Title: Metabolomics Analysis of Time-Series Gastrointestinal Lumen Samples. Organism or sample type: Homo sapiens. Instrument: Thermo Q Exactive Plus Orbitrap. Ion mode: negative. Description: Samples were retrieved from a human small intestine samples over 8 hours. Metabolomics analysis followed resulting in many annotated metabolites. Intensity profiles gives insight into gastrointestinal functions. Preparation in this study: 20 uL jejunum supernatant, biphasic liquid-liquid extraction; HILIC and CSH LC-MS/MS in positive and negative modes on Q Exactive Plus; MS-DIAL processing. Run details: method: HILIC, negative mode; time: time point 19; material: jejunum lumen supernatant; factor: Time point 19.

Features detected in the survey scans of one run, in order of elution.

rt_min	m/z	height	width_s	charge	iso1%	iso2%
2.75	112.984	5.0e5	2	-	-	-
2.75	116.927	4.2e5	2	-	-	-
2.75	92.926	3.9e5	2	-	-	-
2.75	132.866	3.5e5	2	-	-	-
2.75	116.919	1.4e5	4	-	-	-
2.75	184.096	9.7e4	7	-	-	-
2.76	119.945	1.6e5	3	-	-	-
2.76	102.955	1.1e5	3	-	-	-
2.76	98.937	9.0e4	2	-	-	-
2.76	113.925	5.8e4	8	-	-	-
2.77	138.986	6.6e4	3	-	-	-
2.78	112.984	5.0e5	4	-	-	-
2.78	116.927	4.0e5	4	-	-	-
2.78	132.866	3.4e5	4	-	-	-
2.78	98.938	8.6e4	5	-	-	-
2.79	140.984	1.1e5	12	-	-	-
2.79	102.955	1.1e5	2	-	-	-
2.80	192.065	2.2e5	7	1	13	-
2.80	119.945	1.4e5	5	-	-	-
2.81	96.958	1.5e5	7	-	-	-
2.83	92.926	3.7e5	4	-	-	-
2.84	102.955	1.1e5	3	-	-	-
2.84	94.923	2.6e5	10	-	-	-
2.85	138.986	6.9e4	3	-	-	-
2.85	89.004	6.4e4	8	-	-	-
2.85	153.014	5.8e4	31	-	-	-
2.86	112.984	4.9e5	2	-	-	-
2.86	119.945	1.3e5	1	-	-	-
2.86	105.016	6.7e4	30	-	-	-
2.86	159.938	6.1e4	34	-	-	-
2.87	131.033	2.8e5	2	-	-	-
2.87	135.009	6.7e4	16	-	-	-
2.87	140.982	6.1e4	12	-	-	-
2.88	174.963	7.7e4	33	-	-	-
2.89	119.945	1.3e5	2	-	-	-
2.89	98.938	1.0e5	3	-	-	-
2.90	221.902	2.2e5	33	-	-	-
2.90	177.911	8.8e4	14	-	-	-
2.90	223.899	8.0e4	32	-	-	-
2.91	118.034	8.2e4	2	-	-	-
2.91	230.989	6.1e4	2	-	-	-
2.92	84.007	2.5e5	12	-	-	-
2.92	134.893	1.6e5	5	-	-	-
2.92	96.958	1.5e5	3	-	-	-
2.92	87.044	1.2e5	4	-	-	-
2.92	197.008	1.1e5	4	-	-	-
2.92	219.049	8.7e4	4	-	-	-
2.92	139.037	7.4e4	3	-	-	-
2.92	216.960	6.0e4	4	-	-	-
2.92	119.030	3.8e5	3	1	4	30
2.92	195.012	1.9e5	4	-	-	-
2.92	232.930	1.4e5	22	-	-	-
2.92	165.036	6.6e4	4	-	-	-
2.92	72.991	6.6e4	9	-	-	-
2.92	146.995	5.9e4	4	-	-	-
2.93	187.940	4.2e5	129	-	-	-
2.93	239.996	4.0e5	14	1	12	-
2.93	173.961	1.2e5	4	-	-	-
2.93	515.303	9.4e4	17	1	35	-
2.93	98.905	8.0e4	11	-	-	-
2.93	103.038	3.5e5	2	-	-	-
2.93	140.984	1.8e5	3	-	-	-
2.93	87.007	1.4e5	3	-	-	-
2.94	132.866	3.8e5	6	-	-	-
2.94	272.990	6.0e4	5	-	-	-
2.94	187.096	5.8e4	8	-	-	-
2.94	117.018	1.7e5	7	-	-	-
2.94	130.049	1.4e5	4	-	-	-
2.94	75.007	1.4e5	8	-	-	-
2.94	85.003	1.2e5	13	-	-	-
2.94	94.979	7.2e4	8	-	-	-
2.94	157.049	6.9e4	6	-	-	-
2.94	165.018	3.1e5	10	-	-	-
2.94	111.005	1.2e5	5	-	-	-
2.94	172.956	1.2e5	5	-	-	-
2.94	229.936	7.5e4	20	-	-	-
2.94	138.018	7.3e4	47	-	-	-
2.94	242.175	6.8e4	8	1	15	-
2.95	265.147	1.8e5	8	1	15	-
2.95	297.152	1.7e5	8	1	19	-
2.95	117.927	1.2e5	8	-	-	-
2.95	99.924	1.2e5	51	-	-	-
2.95	235.907	9.2e4	6	-	-	-
2.95	293.176	7.9e4	7	1	20	-
2.95	312.171	7.8e4	7	-	-	-
2.95	132.866	4.1e5	2	-	-	-
2.95	103.038	3.8e5	4	-	-	-
2.95	140.984	1.9e5	6	-	-	-
2.95	145.049	1.1e5	8	-	-	-
2.95	196.024	8.3e4	8	-	-	-
2.95	112.014	5.9e4	7	-	-	-
2.95	138.986	8.8e4	3	-	-	-
2.96	115.013	1.7e5	3	-	-	-
2.96	232.923	8.5e4	4	-	-	-
2.96	145.030	8.2e4	5	-	-	-
2.96	129.935	7.6e4	7	-	-	-
2.96	311.167	4.1e5	8	-	-	-
2.96	121.028	1.1e5	5	-	-	-
2.97	325.183	3.5e5	8	1	19	-
2.97	101.932	3.0e5	58	-	-	-
